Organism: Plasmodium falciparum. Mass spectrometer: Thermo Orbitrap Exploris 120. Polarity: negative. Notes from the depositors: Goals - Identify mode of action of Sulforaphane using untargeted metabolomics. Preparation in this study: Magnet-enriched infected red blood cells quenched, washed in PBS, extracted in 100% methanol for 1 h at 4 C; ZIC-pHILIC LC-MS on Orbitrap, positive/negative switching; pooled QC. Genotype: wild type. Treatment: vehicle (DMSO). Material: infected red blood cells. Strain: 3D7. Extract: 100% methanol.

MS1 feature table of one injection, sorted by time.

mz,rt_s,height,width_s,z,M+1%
698.485,183,6.6e4,9,-,-
132.929,184,1.5e5,50,-,-
820.622,184,1.0e5,38,-,-
872.659,184,1.0e5,19,-,-
333.207,184,9.5e4,25,-,-
93.020,184,9.2e4,31,-,-
592.568,184,9.2e4,30,-,-
667.543,184,8.1e4,10,-,-
352.322,184,7.3e4,15,-,-
689.536,184,6.5e4,9,-,-
79.615,185,3.2e5,151,-,-
584.357,185,2.8e5,27,-,-
648.621,185,1.6e5,20,-,-
873.606,185,1.4e5,60,-,-
758.572,185,9.7e4,17,-,-
419.257,185,6.6e4,17,-,-
689.621,186,9.0e4,25,-,-
498.290,186,7.1e4,13,-,-
268.083,186,7.0e4,12,-,-
640.561,186,6.7e4,16,-,-
793.560,187,2.6e5,51,-,-
651.521,187,1.1e5,34,-,-
206.163,187,9.3e4,27,-,-
153.992,187,8.6e4,20,-,-
158.127,188,5.3e5,18,-,-
226.181,188,1.2e5,25,-,-
79.726,188,1.2e5,153,-,-
818.595,188,8.6e4,13,-,-
476.278,188,8.3e4,11,-,-
173.118,189,3.4e5,13,-,-
191.108,189,1.4e5,19,-,-
439.256,189,1.2e5,14,-,-
307.212,189,1.0e5,28,-,-
582.341,190,2.1e5,27,-,-
257.155,190,2.0e5,18,-,-
791.592,190,1.9e5,68,-,-
480.310,190,1.3e5,21,-,-
726.545,190,1.3e5,41,-,-
500.278,190,8.9e4,17,-,-
724.527,190,6.5e4,10,-,-
751.548,191,5.5e5,147,-,-
478.294,191,2.0e5,23,-,-
225.124,191,1.0e5,16,-,-
74.025,191,8.7e4,21,-,-
121.041,191,7.5e4,8,-,-
76.970,191,7.3e4,20,-,-
309.222,191,6.4e4,6,-,-
495.323,191,6.4e4,12,-,-
177.092,192,1.2e5,17,-,-
672.631,192,7.5e4,14,-,-
1014.781,192,7.1e4,14,-,-
540.331,193,2.1e5,22,-,-
155.108,193,1.8e5,22,-,-
632.599,193,1.1e5,28,-,-
255.242,193,8.1e4,10,-,-
675.489,193,6.4e4,9,-,-
556.326,194,5.0e5,20,1,30
452.278,194,2.5e5,16,1,29
343.130,194,1.1e5,17,-,-
85.029,194,9.1e4,15,-,-
568.362,194,8.7e4,21,-,-
157.051,194,8.1e4,16,-,-
754.539,194,7.0e4,12,-,-
223.134,194,6.5e4,18,-,-
526.315,195,2.2e5,17,1,29
728.560,195,1.0e5,41,-,-
585.361,195,1.0e5,19,-,-
311.140,195,8.6e4,9,-,-
255.224,195,8.0e4,13,-,-
71.847,195,7.7e4,26,-,-
141.092,196,1.7e5,13,-,-
845.639,196,8.8e4,15,-,-
389.270,196,7.5e4,19,-,-
224.093,197,3.9e5,11,-,-
284.114,197,1.9e5,11,-,-
341.114,197,9.2e4,10,-,-
307.166,197,6.7e4,12,-,-
114.936,198,3.7e5,76,-,-
448.307,198,3.1e5,14,-,-
163.076,198,2.2e5,8,-,-
391.285,198,1.9e5,14,-,-
164.072,198,1.7e5,11,-,-
249.171,198,1.2e5,19,-,-
674.646,198,7.2e4,13,-,-
969.705,199,1.1e5,10,1,63
271.166,200,2.1e5,6,-,-
197.118,200,8.1e4,11,-,-
1007.732,200,7.5e4,10,-,-
79.276,200,7.3e4,9,-,-
255.114,201,4.0e5,5,-,-
268.083,201,2.3e5,5,-,-
137.027,201,1.9e5,7,-,-
331.130,201,1.8e5,5,-,-
75.278,201,1.5e5,8,-,-
514.285,201,9.9e4,4,-,-
159.103,201,9.5e4,6,-,-
82.167,201,8.2e4,5,-,-
182.009,201,8.2e4,34,-,-
243.171,202,2.5e5,4,-,-
197.082,202,1.5e5,6,-,-
185.118,202,1.4e5,19,-,-
199.134,202,1.1e5,39,-,-
192.067,202,1.1e5,37,-,-
127.076,202,1.1e5,15,-,-
228.160,203,6.8e5,5,-,-
407.280,203,6.1e5,5,-,-
189.113,203,6.0e5,5,-,-
171.103,203,6.0e5,7,-,-
464.302,203,5.9e5,4,1,28
254.103,203,4.9e5,5,-,-
240.088,203,4.2e5,5,-,-
331.187,203,4.1e5,4,-,-
408.225,203,3.7e5,4,-,-
394.210,203,3.0e5,4,-,-
215.092,203,2.9e5,6,-,-
183.103,203,2.3e5,5,-,-
201.113,203,2.2e5,5,-,-
199.097,203,2.1e5,6,-,-
590.331,203,1.9e5,5,-,-
269.103,203,1.7e5,5,-,-
81.059,203,1.4e5,5,-,-
225.113,203,1.4e5,4,-,-
468.246,204,7.2e5,4,-,-
272.162,204,6.3e5,3,-,-
688.331,204,5.2e5,4,1,33
316.657,204,5.0e5,4,2,48
639.344,204,4.5e5,6,1,34
229.156,204,4.5e5,4,-,-
625.321,204,4.4e5,3,-,-
214.145,204,4.2e5,4,-,-
287.150,204,4.2e5,4,-,-
227.129,204,4.0e5,5,-,-
229.144,204,3.6e5,3,-,-
273.134,204,3.2e5,4,-,-
257.176,204,2.8e5,5,-,-
259.119,204,2.7e5,5,-,-
227.092,204,2.7e5,6,-,-
257.151,204,2.7e5,5,-,-
134.061,204,2.7e5,4,-,-
547.317,204,2.6e5,6,-,-
187.098,204,2.5e5,5,-,-
213.113,204,2.5e5,5,-,-
243.124,204,2.5e5,5,-,-
211.098,204,2.4e5,5,-,-
413.241,204,2.4e5,4,-,-
180.067,204,2.3e5,5,-,-
669.337,204,2.2e5,4,-,-
157.087,204,2.2e5,7,-,-
215.129,204,2.1e5,6,-,-
257.103,204,2.0e5,5,-,-
301.166,204,1.9e5,4,-,-
245.139,204,1.9e5,5,-,-
285.134,204,1.8e5,6,-,-
261.134,204,1.8e5,5,-,-
299.150,204,1.7e5,4,-,-
257.139,204,1.7e5,6,-,-
271.119,204,1.7e5,6,-,-
213.077,204,1.7e5,4,-,-
470.226,204,1.5e5,4,-,-
269.139,204,1.5e5,5,-,-
143.071,204,1.5e5,16,-,-
196.061,204,1.5e5,14,-,-
245.103,204,1.5e5,5,-,-
536.236,204,1.5e5,4,-,-
229.108,204,1.4e5,5,-,-
690.509,204,1.4e5,108,-,-
771.568,204,1.4e5,5,-,-
315.145,204,1.4e5,5,-,-
159.066,204,1.3e5,13,-,-
171.066,204,1.3e5,11,-,-
217.108,204,1.3e5,7,-,-
717.485,204,1.3e5,8,-,-
243.087,204,1.2e5,8,-,-
259.155,204,1.2e5,4,-,-
229.072,204,1.2e5,6,-,-
203.129,204,1.2e5,8,-,-
201.077,204,1.2e5,13,-,-
169.087,204,1.2e5,6,-,-
231.124,204,1.2e5,6,-,-
564.316,204,1.2e5,4,-,-
88.040,204,1.0e5,137,-,-
231.087,204,1.0e5,11,-,-
255.124,204,9.9e4,16,-,-
233.103,204,9.5e4,4,-,-
247.155,204,7.9e4,7,-,-
438.236,204,2.5e5,8,-,-
226.108,204,2.1e5,5,-,-
591.344,204,2.0e5,6,-,-
417.199,204,1.5e5,12,-,-
170.082,204,1.3e5,19,-,-
186.113,204,1.3e5,8,-,-
187.061,204,1.3e5,36,-,-
113.024,204,7.1e4,37,-,-
116.928,205,1.8e5,16,-,-
143.916,205,1.7e5,16,-,-
209.045,205,8.7e4,6,-,-
695.508,206,3.0e5,10,1,39
84.009,206,9.0e4,98,-,-
306.077,207,1.2e5,46,-,-
310.130,207,1.1e5,18,-,-
792.595,209,6.5e4,31,-,-
820.521,209,6.3e4,64,-,-
169.098,210,1.7e5,51,-,-
728.524,210,1.4e5,57,-,-
739.512,211,5.2e5,62,-,-
96.970,211,1.1e5,48,-,-
85.029,211,7.9e4,56,-,-
255.241,211,7.0e4,14,-,-
225.168,211,6.7e4,12,-,-
820.623,211,6.4e4,84,-,-
201.124,212,1.6e5,36,-,-
134.895,212,8.5e4,15,-,-
125.899,212,8.4e4,79,-,-
128.035,213,1.2e5,103,-,-
286.226,213,6.4e4,54,-,-
809.575,215,8.1e4,89,-,-
267.114,216,1.3e5,20,-,-
883.534,216,6.4e4,41,-,-
190.054,218,2.3e5,27,-,-
359.125,218,1.0e5,19,-,-
74.025,218,9.5e4,88,-,-
285.271,219,1.0e5,109,-,-
91.040,219,7.5e4,17,-,-
377.135,219,6.8e4,28,-,-
96.009,220,1.2e5,126,-,-
123.902,221,3.4e5,77,-,-
130.051,221,7.3e4,151,-,-
136.040,223,2.1e5,50,-,-
255.242,223,6.8e4,9,-,-
187.007,224,5.8e5,40,-,-
612.529,227,1.0e5,68,-,-
93.020,227,7.1e4,16,-,-
255.226,227,6.7e4,12,-,-
139.007,227,6.4e4,43,-,-
281.239,228,9.8e4,81,-,-
132.868,231,1.0e5,67,-,-
105.936,232,1.0e5,68,-,-
164.035,233,1.3e5,68,-,-
897.606,234,6.4e4,68,-,-
121.041,235,7.1e4,119,-,-
283.256,236,1.4e5,10,-,-
93.020,236,7.5e4,6,-,-
832.608,237,6.5e4,75,-,-
255.242,237,6.3e4,28,-,-
469.339,238,9.1e4,40,-,-
102.056,239,1.1e5,100,-,-
638.544,239,8.1e4,66,-,-
283.256,240,1.4e5,5,-,-
689.620,240,9.9e4,9,1,47
125.900,241,1.3e5,73,-,-
703.512,241,8.4e4,48,-,-
1008.736,241,7.3e4,56,-,-
640.561,242,7.6e4,90,-,-
306.252,242,6.8e4,64,-,-
611.490,243,7.7e4,85,-,-
592.568,244,8.2e4,56,-,-
283.256,246,1.7e5,6,-,-
281.259,246,6.7e4,33,-,-
687.521,247,9.7e4,65,1,56
93.020,248,7.1e4,5,-,-
295.264,248,6.9e4,78,-,-
283.256,249,1.6e5,5,-,-
632.599,249,1.2e5,84,-,-
1033.748,250,9.9e4,62,1,63
353.049,251,1.6e5,41,-,-
769.559,252,2.0e5,103,-,-
71.847,252,1.4e5,86,-,-
281.241,252,1.2e5,15,-,-
1007.732,252,1.1e5,93,-,-
187.109,252,7.4e4,38,-,-
639.558,253,1.6e5,76,-,-
93.020,253,7.1e4,5,-,-
82.505,254,8.4e4,97,-,-
103.040,254,7.9e4,58,-,-
651.521,256,8.6e4,81,-,-
119.035,256,7.8e4,57,-,-
255.224,256,7.6e4,73,-,-
93.020,257,6.4e4,9,-,-
792.557,258,4.5e5,91,-,-
983.732,258,2.2e5,99,1,71
283.256,258,1.5e5,7,-,-
700.529,259,2.1e5,153,-,-
138.056,259,1.3e5,38,-,-
99.009,259,6.7e4,62,-,-
217.119,260,9.0e4,36,-,-
283.256,263,1.5e5,4,-,-
778.577,264,3.6e5,112,-,-
665.537,265,7.0e5,100,1,50
283.256,266,1.3e5,8,-,-
93.020,267,6.6e4,14,-,-
1009.748,267,2.8e5,96,-,-
851.613,268,1.1e5,97,-,-
730.540,270,3.5e5,112,-,-
672.630,270,9.2e4,90,-,-
675.649,270,7.8e4,70,-,-
281.259,270,6.6e4,19,-,-
620.599,272,3.4e5,96,-,-
1010.751,273,1.8e5,91,-,-
986.751,275,4.7e5,85,-,-
674.646,275,1.5e5,76,-,-
283.256,275,1.4e5,11,-,-
632.635,275,1.0e5,73,-,-
758.571,275,8.5e4,108,-,-
93.020,275,8.4e4,5,-,-
116.072,276,8.5e4,96,-,-
731.543,277,1.8e5,104,-,-
701.533,277,9.8e4,104,-,-
779.580,278,1.9e5,101,-,-
1012.767,279,4.7e5,78,-,-
621.602,279,1.7e5,82,-,-
648.631,281,5.9e5,82,-,-
634.651,281,7.6e4,80,-,-
649.634,284,3.1e5,88,-,-
862.618,284,1.5e5,59,-,-
255.225,284,7.4e4,33,-,-
728.560,285,2.5e5,89,-,-
283.256,285,1.2e5,6,-,-
753.564,285,6.5e4,83,-,-
82.729,286,1.4e5,91,-,-
1036.767,286,8.6e4,73,-,-
634.615,286,7.5e4,69,1,48
650.636,287,8.1e4,68,-,-
1015.786,288,1.1e5,79,-,-
415.183,288,9.4e4,58,-,-
746.562,288,3.6e5,102,1,22
1037.779,288,1.8e5,73,-,-
780.591,289,7.7e4,75,-,-
709.610,289,6.6e4,26,-,-
1035.763,290,1.4e5,76,-,-
1038.783,292,1.1e5,75,-,-
829.608,292,8.6e4,18,-,-
987.755,293,1.6e5,78,-,-
283.256,293,1.3e5,6,-,-
1014.782,295,3.0e5,85,-,-
1040.798,296,1.2e5,62,-,-
283.256,298,1.2e5,7,-,-
999.763,298,8.5e4,54,-,-
676.662,298,6.6e4,58,-,-
1039.794,298,1.8e5,83,-,-
255.242,299,7.8e4,40,-,-
93.020,299,6.8e4,12,-,-
336.327,299,6.7e4,32,-,-
1041.806,300,8.9e4,46,-,-
924.806,300,6.3e4,63,-,-
1013.778,304,4.9e5,90,-,-
702.515,304,1.2e5,18,-,-
863.621,304,7.7e4,72,-,-
791.553,309,7.4e4,16,-,-
642.576,310,1.2e5,76,-,-
641.573,313,2.2e5,77,-,-
763.512,314,7.8e4,9,-,-
161.045,316,1.2e5,204,-,-
295.183,317,1.2e5,25,-,-
283.256,318,1.0e5,7,-,-
76.012,319,7.0e5,55,-,-
108.996,320,1.3e5,68,-,-
75.014,320,7.2e4,16,-,-
93.020,321,6.9e4,11,-,-
255.224,322,7.0e4,36,-,-
114.936,324,5.2e5,10,-,-
203.129,326,7.8e4,33,-,-
739.004,327,7.2e4,16,-,-
293.165,328,6.6e4,25,-,-
293.185,330,6.7e4,5,-,-
130.931,330,5.3e5,35,-,-
132.868,330,6.3e4,35,-,-
132.929,331,2.4e5,35,-,-
125.899,331,1.0e5,47,-,-
283.256,332,7.1e4,25,-,-
125.900,333,1.5e5,39,-,-
293.186,333,7.5e4,6,-,-
212.835,334,1.0e5,15,-,-
194.869,334,8.6e4,44,-,-
214.833,334,8.2e4,32,-,-
127.897,334,6.7e4,40,-,-
361.260,335,8.0e4,61,-,-
390.273,335,6.9e4,46,-,-
263.129,336,6.3e4,57,-,-
77.013,337,2.5e5,68,-,-
196.867,337,8.8e4,40,-,-
208.061,337,7.0e4,26,-,-
884.538,337,6.9e4,34,-,-
277.194,337,6.7e4,37,-,-
329.288,338,6.9e4,18,-,-
144.965,339,2.1e5,121,-,-
724.989,339,7.5e4,5,-,-
93.019,339,6.7e4,38,-,-
133.087,340,2.5e5,7,-,-
313.078,340,2.0e5,77,-,-
271.228,340,1.3e5,107,-,-
279.191,340,1.0e5,25,-,-
293.165,340,8.9e4,13,-,-
240.059,340,7.7e4,78,-,-
91.030,340,3.6e5,46,-,-
585.383,340,8.5e4,36,-,-
293.187,340,7.5e4,6,-,-
295.183,342,1.8e5,26,-,-
404.761,342,1.7e5,25,-,-
462.246,342,1.4e5,38,-,-
737.997,342,6.3e4,6,-,-
